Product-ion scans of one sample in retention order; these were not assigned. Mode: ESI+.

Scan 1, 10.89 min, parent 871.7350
86.0971[14], 125.0001[8], 184.0735[100], 185.0770[3], 813.6846[12], 814.6880[4]

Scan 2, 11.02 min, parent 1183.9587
184.0736[4], 235.1306[38], 603.4754[100], 604.4781[19]

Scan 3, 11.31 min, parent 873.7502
86.0971[12], 125.0001[7], 184.0735[100], 185.0773[3], 815.7003[11], 816.7017[3]

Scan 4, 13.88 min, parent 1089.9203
81.0707[1], 88.1129[2], 91.9361[2], 95.0865[1], 721.5740[52], 722.5791[12], 1089.9181[100]

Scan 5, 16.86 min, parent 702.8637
56.0746[3], 90.9773[80], 136.1824[3], 158.9644[64], 221.8965[3], 226.9517[100], 294.9392[4], 362.9256[28], 430.9132[28], 536.8120[4]

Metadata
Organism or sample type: Homo sapiens
Study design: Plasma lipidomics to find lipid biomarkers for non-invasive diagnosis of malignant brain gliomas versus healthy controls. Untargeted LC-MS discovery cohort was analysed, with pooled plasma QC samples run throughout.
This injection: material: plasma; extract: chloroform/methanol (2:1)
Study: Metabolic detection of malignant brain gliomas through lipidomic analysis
